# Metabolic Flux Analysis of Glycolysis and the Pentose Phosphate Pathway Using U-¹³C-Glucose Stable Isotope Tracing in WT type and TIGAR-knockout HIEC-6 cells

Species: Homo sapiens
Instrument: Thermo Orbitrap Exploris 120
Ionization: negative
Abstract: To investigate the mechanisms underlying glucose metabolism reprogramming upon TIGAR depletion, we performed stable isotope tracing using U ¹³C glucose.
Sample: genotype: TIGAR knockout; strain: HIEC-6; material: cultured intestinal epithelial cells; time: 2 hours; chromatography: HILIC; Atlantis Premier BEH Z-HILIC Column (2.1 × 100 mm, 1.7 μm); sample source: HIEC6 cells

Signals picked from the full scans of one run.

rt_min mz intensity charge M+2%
0.03 136.8917 1.1e6 - -
0.03 118.9269 3.0e5 - -
0.04 142.9251 3.5e5 - -
0.05 165.8373 8.0e5 - -
0.05 114.9341 4.9e5 - -
0.06 168.9893 5.4e5 - -
0.06 73.0295 2.8e5 - -
0.08 211.9292 1.8e5 - -
0.08 117.9287 1.0e6 - -
0.08 114.9341 4.7e5 - -
0.08 142.9249 3.2e5 - -
0.09 191.9838 2.3e5 - -
0.10 167.8344 2.2e5 - -
0.11 117.9287 1.1e6 - -
0.11 144.8664 2.9e5 - -
0.11 94.9251 1.9e5 - -
0.12 167.8344 2.3e5 - -
0.13 114.9493 2.5e5 - -
0.14 211.9292 1.9e5 - -
0.16 114.9341 4.7e5 - -
0.16 168.9894 5.6e5 - -
0.17 163.8403 8.1e5 - -
0.17 167.8344 2.5e5 - -
0.17 94.9251 2.0e5 - -
0.17 217.8539 1.9e5 - -
0.19 160.9355 1.4e6 - -
0.19 116.9725 2.2e5 - -
0.20 119.9470 4.4e5 - -
0.20 165.8373 7.6e5 - -
0.20 168.9893 5.6e5 - -
0.21 163.8403 7.1e5 - -
0.21 154.9474 2.2e5 - -
0.23 146.9660 5.3e5 - -
0.23 118.9269 2.6e5 - -
0.23 144.8664 2.5e5 - -
0.23 136.8917 9.4e5 - -
0.24 154.9474 2.0e5 - -
0.24 165.8373 7.0e5 - -
0.24 135.8948 3.6e5 - -
0.25 168.9893 5.4e5 - -
0.25 73.0295 2.8e5 - -
0.25 118.9269 2.7e5 - -
0.27 117.9287 9.6e5 - -
0.27 154.9474 2.1e5 - -
0.27 165.8373 6.6e5 - -
0.27 146.9660 5.2e5 - -
0.28 144.8664 2.6e5 - -
0.30 136.8917 1.0e6 - -
0.30 135.8948 3.8e5 - -
0.31 144.8664 2.2e5 - -
0.34 160.9355 1.7e6 - -
0.34 154.9474 2.2e5 - -
0.34 211.9292 2.7e5 - -
0.34 234.9758 1.7e6 - -
0.34 489.2775 7.7e5 1 -
0.34 433.1404 4.6e5 1 -
0.34 191.9838 3.1e5 - -
0.34 555.2856 2.5e5 1 -
0.34 443.2475 2.1e5 - -
0.35 163.8403 1.5e6 - -
0.35 165.8373 1.3e6 - -
0.35 388.1554 1.0e6 1 -
0.35 135.8948 7.5e5 - -
0.35 144.8664 4.9e5 - -
0.35 839.4864 4.3e5 - -
0.35 146.8634 4.3e5 - -
0.35 567.2857 4.3e5 1 -
0.35 205.1598 4.2e5 - -
0.35 118.9269 4.0e5 - -
0.35 132.9002 3.8e5 - -
0.35 343.1703 3.8e5 1 -
0.35 848.5344 3.5e5 1 -
0.35 585.2078 2.6e5 1 -
0.35 233.1547 2.6e5 - -
0.35 602.1537 1.7e5 - -
0.35 218.9583 1.7e5 - -
0.35 529.1203 1.7e5 - -
0.35 483.2225 9.0e5 1 -
0.35 819.5183 8.0e5 1 19
0.35 301.1661 5.4e5 - -
0.35 167.8344 4.8e5 - -
0.35 114.9493 4.7e5 - -
0.35 434.2661 4.6e5 1 -
0.35 277.1661 3.9e5 - -
0.35 190.8592 3.8e5 - -
0.35 99.9258 3.3e5 - -
0.35 573.2079 2.4e5 1 -
0.35 843.5172 2.3e5 1 -
0.35 817.5026 2.2e5 1 -
0.36 194.9059 1.7e6 - -
0.36 455.1912 1.6e6 1 -
0.36 311.2955 7.6e5 1 -
0.36 860.5347 6.3e5 1 21
0.36 410.2216 5.1e5 1 38
0.36 365.3424 4.3e5 - -
0.36 841.5023 4.1e5 1 -
0.36 454.1950 4.0e5 - -
0.36 91.0221 3.6e5 - -
0.36 427.2006 3.4e5 - -
0.36 137.8919 2.5e5 - -
